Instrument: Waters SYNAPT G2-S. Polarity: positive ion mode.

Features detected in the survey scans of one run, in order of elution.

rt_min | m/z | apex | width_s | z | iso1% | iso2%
5.85 | 222.956 | 1.5e2 | 9 | - | - | -
5.85 | 167.912 | 1.2e2 | 13 | - | - | -
5.85 | 158.091 | 4.1e2 | 9 | - | - | -
5.85 | 200.142 | 3.7e2 | 8 | - | - | -
5.85 | 116.969 | 2.7e2 | 10 | - | - | -
5.85 | 268.908 | 2.6e2 | 14 | - | - | -
5.85 | 247.891 | 8.6e1 | 6 | - | - | -
5.86 | 215.121 | 2.4e2 | 5 | - | - | -
5.87 | 133.080 | 2.1e2 | 5 | - | - | -
5.87 | 144.976 | 1.4e2 | 19 | - | - | -
5.87 | 99.962 | 1.1e2 | 7 | - | - | -
5.91 | 94.958 | 3.8e2 | 4 | - | - | -
5.91 | 214.136 | 2.1e2 | 7 | - | - | -
5.91 | 181.928 | 2.9e2 | 5 | - | - | -
5.91 | 272.875 | 1.6e2 | 7 | - | - | -
5.92 | 89.932 | 2.2e2 | 11 | - | - | -
5.92 | 114.960 | 1.6e2 | 7 | - | - | -
5.92 | 208.937 | 1.5e2 | 5 | - | - | -
5.92 | 317.048 | 1.5e2 | 9 | - | - | -
5.92 | 275.046 | 1.3e2 | 6 | - | - | -
5.92 | 195.116 | 1.2e2 | 9 | - | - | -
5.92 | 138.958 | 1.2e2 | 8 | - | - | -
5.92 | 182.132 | 8.0e1 | 6 | - | - | -
5.92 | 115.000 | 7.8e1 | 8 | - | - | -
5.93 | 225.105 | 3.5e2 | 7 | - | - | -
5.93 | 413.273 | 2.8e2 | 7 | - | - | -
5.93 | 138.966 | 1.9e2 | 8 | - | - | -
5.93 | 159.110 | 1.6e2 | 5 | - | - | -
5.93 | 134.936 | 1.2e2 | 12 | - | - | -
5.93 | 379.205 | 1.2e2 | 5 | - | - | -
5.94 | 126.965 | 3.6e2 | 8 | - | - | -
5.94 | 197.124 | 1.9e2 | 15 | - | - | -
5.94 | 215.086 | 1.6e2 | 11 | - | - | -
5.94 | 208.941 | 1.5e2 | 7 | - | - | -
5.94 | 261.130 | 2.4e2 | 8 | - | - | -
5.94 | 140.961 | 2.3e2 | 11 | - | - | -
5.94 | 309.937 | 1.6e2 | 14 | - | - | -
5.94 | 135.985 | 1.4e2 | 3 | - | - | -
5.94 | 151.918 | 1.3e2 | 4 | - | - | -
5.94 | 121.057 | 1.2e2 | 4 | - | - | -
5.94 | 139.955 | 8.5e1 | 4 | - | - | -
5.96 | 171.145 | 4.7e2 | 5 | - | - | -
5.96 | 231.116 | 4.0e2 | 8 | - | - | -
5.96 | 111.961 | 2.4e2 | 11 | - | - | -
5.96 | 192.158 | 2.0e2 | 3 | - | - | -
5.96 | 144.076 | 1.6e2 | 11 | - | - | -
5.96 | 105.026 | 1.4e2 | 2 | - | - | -
5.96 | 293.107 | 1.3e2 | 11 | - | - | -
5.96 | 211.091 | 1.2e2 | 8 | - | - | -
5.96 | 144.987 | 1.0e2 | 4 | - | - | -
5.97 | 114.964 | 2.1e2 | 5 | - | - | -
5.97 | 152.973 | 1.3e2 | 10 | - | - | -
5.97 | 117.929 | 1.0e2 | 6 | - | - | -
5.98 | 191.937 | 3.1e2 | 14 | - | - | -
5.98 | 94.958 | 2.5e2 | 11 | - | - | -
5.98 | 179.058 | 1.9e2 | 5 | - | - | -
5.98 | 429.250 | 1.4e2 | 11 | - | - | -
5.98 | 168.949 | 1.2e2 | 8 | - | - | -
5.98 | 209.976 | 8.8e1 | 7 | - | - | -
5.99 | 192.945 | 3.9e2 | 12 | - | - | -
5.99 | 199.177 | 1.5e2 | 11 | - | - | -
5.99 | 135.075 | 1.1e2 | 8 | - | - | -
6.00 | 142.961 | 2.5e2 | 8 | - | - | -
6.00 | 99.961 | 1.5e2 | 8 | - | - | -
6.01 | 170.972 | 2.1e2 | 14 | - | - | -
6.01 | 281.099 | 1.5e2 | 9 | - | - | -
6.01 | 140.954 | 1.5e2 | 3 | - | - | -
6.01 | 156.956 | 1.3e2 | 12 | - | - | -
6.01 | 138.986 | 1.1e2 | 8 | - | - | -
6.01 | 173.043 | 1.0e2 | 7 | - | - | -
6.01 | 101.934 | 8.9e1 | 3 | - | - | -
6.01 | 194.001 | 8.3e1 | 7 | - | - | -
6.02 | 284.237 | 2.3e2 | 8 | - | - | -
6.02 | 138.980 | 1.3e2 | 8 | - | - | -
6.02 | 216.095 | 9.0e1 | 5 | - | - | -
6.03 | 192.154 | 4.7e2 | 11 | - | - | -
6.03 | 102.006 | 4.2e2 | 17 | - | - | -
6.03 | 183.107 | 3.2e2 | 10 | - | - | -
6.03 | 149.017 | 2.5e2 | 8 | - | - | -
6.03 | 204.112 | 1.7e2 | 3 | - | - | -
6.03 | 131.944 | 1.5e2 | 8 | - | - | -
6.03 | 95.966 | 1.3e2 | 13 | - | - | -
6.03 | 280.871 | 9.5e1 | 5 | - | - | -
6.03 | 100.924 | 9.0e1 | 4 | - | - | -
6.04 | 171.143 | 3.6e2 | 5 | - | - | -
6.04 | 161.006 | 3.3e2 | 9 | - | - | -
6.04 | 214.137 | 2.7e2 | 10 | - | - | -
6.04 | 181.981 | 1.6e2 | 7 | - | - | -
6.04 | 141.929 | 1.1e2 | 7 | - | - | -
6.04 | 105.027 | 1.1e2 | 10 | - | - | -
6.06 | 182.957 | 4.1e2 | 12 | - | - | -
6.06 | 140.064 | 1.4e2 | 9 | - | - | -
6.07 | 181.926 | 2.7e2 | 7 | - | - | -
6.07 | 209.978 | 1.4e2 | 5 | - | - | -
6.07 | 288.920 | 1.1e2 | 6 | - | - | -
6.07 | 139.068 | 8.2e1 | 9 | - | - | -
6.11 | 301.077 | 3.2e2 | 10 | 1 | 23 | -
6.11 | 245.096 | 1.7e2 | 5 | - | - | -
6.11 | 138.965 | 1.5e2 | 7 | - | - | -
6.11 | 262.856 | 7.5e1 | 7 | - | - | -
6.12 | 89.933 | 2.9e2 | 3 | - | - | -
6.12 | 258.885 | 2.7e2 | 5 | - | - | -
6.12 | 261.126 | 1.7e2 | 7 | - | - | -
6.12 | 192.936 | 1.4e2 | 13 | - | - | -
6.13 | 156.036 | 3.2e2 | 11 | - | - | -
6.14 | 183.110 | 2.4e2 | 7 | - | - | -
6.14 | 229.136 | 2.0e2 | 14 | - | - | -
6.14 | 413.270 | 1.9e2 | 2 | - | - | -
6.14 | 154.977 | 1.9e2 | 7 | - | - | -
6.14 | 170.092 | 1.6e2 | 21 | - | - | -
6.14 | 191.911 | 1.3e2 | 6 | - | - | -
6.14 | 429.246 | 2.4e2 | 9 | - | - | -
6.14 | 177.121 | 1.4e2 | 17 | - | - | -
6.15 | 111.084 | 2.5e2 | 4 | - | - | -
6.15 | 174.146 | 2.4e2 | 4 | - | - | -
6.15 | 166.953 | 1.9e2 | 3 | - | - | -
6.16 | 229.100 | 1.7e2 | 11 | - | - | -
6.16 | 158.955 | 1.7e2 | 6 | - | - | -
6.16 | 122.053 | 1.4e2 | 7 | - | - | -
6.16 | 92.959 | 1.3e2 | 11 | - | - | -
6.16 | 207.980 | 1.3e2 | 11 | - | - | -
6.17 | 158.090 | 4.6e2 | 9 | - | - | -
6.17 | 192.943 | 3.2e2 | 9 | - | - | -
6.17 | 136.914 | 1.6e2 | 3 | - | - | -
6.18 | 184.989 | 2.2e2 | 20 | - | - | -
6.18 | 199.175 | 2.2e2 | 3 | - | - | -
6.18 | 144.074 | 1.5e2 | 17 | - | - | -
6.19 | 171.144 | 3.8e2 | 6 | - | - | -
6.19 | 413.273 | 3.5e2 | 4 | - | - | -
6.19 | 204.110 | 1.6e2 | 4 | - | - | -
6.19 | 383.262 | 1.3e2 | 7 | - | - | -
6.20 | 372.262 | 2.9e2 | 5 | - | - | -
6.20 | 209.924 | 2.0e2 | 6 | - | - | -
6.20 | 223.090 | 1.4e2 | 5 | - | - | -
6.20 | 201.106 | 3.2e2 | 3 | - | - | -
6.20 | 365.159 | 3.1e2 | 3 | - | - | -
6.20 | 344.231 | 2.3e2 | 5 | - | - | -
6.20 | 257.096 | 2.2e2 | 11 | - | - | -
6.20 | 181.925 | 1.7e2 | 3 | - | - | -
6.20 | 163.106 | 9.9e1 | 4 | - | - | -
6.21 | 181.103 | 2.8e2 | 3 | - | - | -
6.21 | 118.079 | 2.1e2 | 22 | - | - | -
6.21 | 99.962 | 1.6e2 | 6 | - | - | -
6.21 | 247.889 | 1.3e2 | 6 | - | - | -
6.21 | 98.964 | 9.4e1 | 4 | - | - | -
6.21 | 135.983 | 9.2e1 | 6 | - | - | -
6.22 | 215.120 | 3.9e2 | 9 | - | - | -
6.22 | 145.029 | 3.0e2 | 8 | - | - | -
6.22 | 115.957 | 2.1e2 | 11 | - | - | -
6.22 | 131.923 | 2.0e2 | 9 | - | - | -
6.23 | 187.121 | 1.4e2 | 9 | - | - | -
6.25 | 231.117 | 4.8e2 | 21 | - | - | -
6.25 | 213.104 | 4.6e2 | 5 | - | - | -
6.25 | 199.145 | 1.4e2 | 7 | - | - | -
6.25 | 95.965 | 1.7e2 | 10 | - | - | -
6.25 | 139.957 | 1.4e2 | 9 | - | - | -
6.25 | 98.978 | 1.3e2 | 9 | - | - | -
6.25 | 134.935 | 1.3e2 | 6 | - | - | -
6.25 | 135.074 | 1.2e2 | 11 | - | - | -
6.26 | 102.007 | 3.8e2 | 10 | - | - | -
6.26 | 191.936 | 3.6e2 | 6 | - | - | -
6.26 | 114.084 | 3.1e2 | 4 | - | - | -
6.26 | 142.958 | 2.4e2 | 6 | - | - | -
6.26 | 184.881 | 1.9e2 | 9 | - | - | -
6.26 | 215.084 | 1.1e2 | 6 | - | - | -
6.27 | 236.936 | 1.8e2 | 4 | - | - | -
6.27 | 261.128 | 1.7e2 | 14 | - | - | -
6.27 | 143.952 | 1.7e2 | 12 | - | - | -
6.27 | 105.026 | 1.3e2 | 9 | - | - | -
6.27 | 225.108 | 1.2e2 | 7 | - | - | -
6.27 | 232.121 | 8.8e1 | 8 | - | - | -
6.28 | 126.965 | 2.9e2 | 9 | - | - | -
6.28 | 284.295 | 2.2e2 | 7 | - | - | -
6.28 | 90.969 | 1.3e2 | 7 | - | - | -
6.28 | 150.122 | 1.2e2 | 9 | - | - | -
6.28 | 281.096 | 1.2e2 | 9 | - | - | -
6.28 | 133.080 | 7.4e1 | 7 | - | - | -
6.29 | 181.928 | 3.3e2 | 6 | - | - | -
6.29 | 161.090 | 2.2e2 | 7 | - | - | -
6.29 | 122.054 | 2.0e2 | 6 | - | - | -
6.29 | 167.911 | 1.7e2 | 10 | - | - | -
6.29 | 141.928 | 1.2e2 | 7 | - | - | -
6.29 | 101.933 | 1.2e2 | 8 | - | - | -
6.32 | 172.128 | 1.8e2 | 10 | - | - | -
6.32 | 138.957 | 1.6e2 | 9 | - | - | -
6.32 | 142.953 | 8.0e1 | 8 | - | - | -
6.33 | 137.958 | 3.0e2 | 13 | - | - | -
6.33 | 114.963 | 2.4e2 | 8 | - | - | -
6.33 | 201.882 | 2.4e2 | 5 | - | - | -
6.33 | 262.856 | 1.0e2 | 4 | - | - | -
6.34 | 138.982 | 2.8e2 | 3 | - | - | -
6.34 | 138.965 | 1.6e2 | 8 | - | - | -
6.34 | 156.956 | 1.3e2 | 11 | - | - | -
6.34 | 207.981 | 1.2e2 | 9 | - | - | -
6.34 | 158.957 | 7.5e1 | 2 | - | - | -
6.35 | 197.125 | 2.0e2 | 11 | - | - | -
6.35 | 136.915 | 1.1e2 | 9 | - | - | -
6.36 | 156.036 | 2.7e2 | 11 | - | - | -
6.36 | 259.114 | 2.4e2 | 4 | - | - | -
6.36 | 163.034 | 1.9e2 | 7 | - | - | -
